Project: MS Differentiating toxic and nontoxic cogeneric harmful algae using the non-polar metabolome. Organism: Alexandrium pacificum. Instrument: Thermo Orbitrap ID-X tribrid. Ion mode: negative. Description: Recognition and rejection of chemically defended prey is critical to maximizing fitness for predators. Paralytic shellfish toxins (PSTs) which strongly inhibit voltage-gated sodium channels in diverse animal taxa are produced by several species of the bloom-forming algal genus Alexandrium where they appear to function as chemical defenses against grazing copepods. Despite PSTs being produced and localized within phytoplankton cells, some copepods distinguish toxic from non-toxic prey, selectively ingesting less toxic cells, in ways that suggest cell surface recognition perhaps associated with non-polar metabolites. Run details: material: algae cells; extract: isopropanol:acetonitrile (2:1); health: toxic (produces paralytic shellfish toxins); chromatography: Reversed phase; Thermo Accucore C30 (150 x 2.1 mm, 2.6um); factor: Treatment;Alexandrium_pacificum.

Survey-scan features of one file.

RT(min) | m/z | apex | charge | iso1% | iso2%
0.05 | 336.859 | 3.2e5 | - | - | -
0.11 | 217.866 | 1.2e5 | - | - | -
0.12 | 225.897 | 9.9e4 | - | - | -
0.13 | 215.869 | 1.9e5 | - | - | -
0.13 | 255.823 | 9.9e4 | - | - | -
0.14 | 205.840 | 1.7e5 | - | - | -
0.14 | 207.837 | 1.6e5 | - | - | -
0.14 | 219.846 | 1.1e5 | - | - | -
0.15 | 257.820 | 9.1e4 | - | - | -
0.15 | 195.811 | 8.7e4 | - | - | -
0.52 | 173.926 | 1.4e5 | - | - | -
0.64 | 200.859 | 1.1e5 | - | - | -
0.66 | 212.911 | 1.6e5 | - | - | -
0.68 | 341.913 | 3.0e5 | - | - | -
0.68 | 339.916 | 2.8e5 | - | - | -
0.68 | 163.897 | 1.9e5 | - | - | -
0.68 | 259.817 | 1.1e5 | - | - | -
0.68 | 219.846 | 1.0e5 | - | - | -
0.68 | 343.910 | 9.4e4 | - | - | -
0.69 | 157.863 | 5.5e5 | - | - | -
0.69 | 198.808 | 5.1e5 | - | - | -
0.69 | 231.885 | 4.5e5 | - | - | -
0.69 | 209.834 | 3.6e5 | - | - | -
0.69 | 154.869 | 3.5e5 | - | - | -
0.69 | 255.823 | 3.3e5 | - | - | -
0.69 | 273.828 | 3.2e5 | - | - | -
0.69 | 257.820 | 3.1e5 | - | - | -
0.69 | 275.825 | 2.7e5 | - | - | -
0.69 | 156.866 | 2.6e5 | - | - | -
0.69 | 176.837 | 1.7e5 | - | - | -
0.69 | 233.882 | 1.4e5 | - | - | -
0.69 | 299.866 | 1.1e5 | - | - | -
0.69 | 221.889 | 9.9e4 | - | - | -
0.69 | 161.850 | 9.8e4 | - | - | -
0.69 | 297.869 | 9.7e4 | - | - | -
0.70 | 158.847 | 3.2e5 | - | - | -
0.72 | 233.928 | 1.7e5 | - | - | -
0.73 | 155.911 | 4.5e5 | - | - | -
0.73 | 312.857 | 3.7e5 | 1 | 22 | 39
0.73 | 243.957 | 9.5e4 | - | - | -
0.73 | 235.925 | 8.8e4 | - | - | -
0.74 | 157.908 | 3.1e5 | 1 | 13 | -
0.74 | 408.934 | 3.1e5 | 1 | 29 | 34
0.74 | 310.860 | 2.8e5 | - | - | -
0.74 | 208.906 | 2.8e5 | 1 | 17 | 18
0.74 | 388.876 | 2.7e5 | 1 | 34 | 99
0.74 | 234.841 | 2.6e5 | 1 | 27 | -
0.74 | 283.130 | 2.3e5 | - | - | -
0.74 | 182.930 | 2.0e5 | - | - | -
0.74 | 324.883 | 1.7e5 | - | - | -
0.74 | 341.947 | 1.6e5 | 1 | 21 | -
0.74 | 367.882 | 1.5e5 | - | - | -
0.74 | 150.947 | 1.5e5 | - | - | -
0.74 | 352.912 | 1.3e5 | - | - | -
0.74 | 327.120 | 1.2e5 | - | - | -
0.74 | 247.868 | 1.1e5 | - | - | -
0.74 | 380.905 | 1.0e5 | - | - | -
0.74 | 939.642 | 1.0e5 | 1 | 66 | -
0.74 | 215.033 | 9.8e4 | - | - | -
0.74 | 445.899 | 9.5e4 | - | - | -
0.74 | 271.889 | 9.2e4 | - | - | -
0.74 | 392.871 | 8.9e4 | - | - | -
0.75 | 284.925 | 4.7e5 | 1 | 15 | 34
0.75 | 368.879 | 3.8e5 | 1 | 30 | -
0.75 | 294.953 | 3.6e5 | 1 | 14 | 12
0.75 | 713.474 | 3.6e5 | 1 | 37 | 32
0.75 | 279.921 | 3.1e5 | 1 | 26 | 61
0.75 | 266.925 | 3.1e5 | 1 | 13 | -
0.75 | 400.902 | 2.5e5 | 1 | 18 | 18
0.75 | 173.030 | 2.3e5 | - | - | -
0.75 | 380.844 | 1.8e5 | 1 | 31 | 48
0.75 | 268.802 | 1.7e5 | - | - | -
0.75 | 378.847 | 1.6e5 | 1 | 25 | -
0.75 | 324.823 | 1.5e5 | - | - | -
0.75 | 362.940 | 1.5e5 | - | - | -
0.75 | 334.851 | 1.4e5 | - | - | -
0.75 | 480.863 | 1.2e5 | 1 | 42 | -
0.75 | 180.973 | 1.2e5 | - | - | -
0.75 | 434.869 | 1.2e5 | - | - | -
0.75 | 270.799 | 1.2e5 | - | - | -
0.75 | 448.832 | 1.2e5 | - | - | -
0.75 | 347.907 | 1.1e5 | - | - | -
0.75 | 458.861 | 1.1e5 | - | - | -
0.75 | 446.835 | 1.1e5 | - | - | -
0.75 | 289.949 | 1.0e5 | - | - | -
0.75 | 344.880 | 1.0e5 | - | - | -
0.75 | 322.826 | 9.9e4 | - | - | -
0.75 | 326.820 | 8.6e4 | - | - | -
0.76 | 206.908 | 4.2e5 | - | - | -
0.76 | 366.881 | 3.4e5 | - | - | -
0.76 | 274.896 | 2.6e5 | 1 | 18 | 72
0.76 | 243.099 | 2.2e5 | 1 | 14 | -
0.76 | 160.843 | 2.2e5 | - | - | -
0.76 | 446.896 | 2.1e5 | 1 | 30 | 26
0.76 | 227.967 | 1.8e5 | - | - | -
0.76 | 266.865 | 1.7e5 | - | - | -
0.76 | 264.868 | 1.7e5 | - | - | -
0.76 | 342.883 | 1.6e5 | - | - | -
0.76 | 512.886 | 1.5e5 | 1 | 53 | 72
0.76 | 466.893 | 1.4e5 | - | - | -
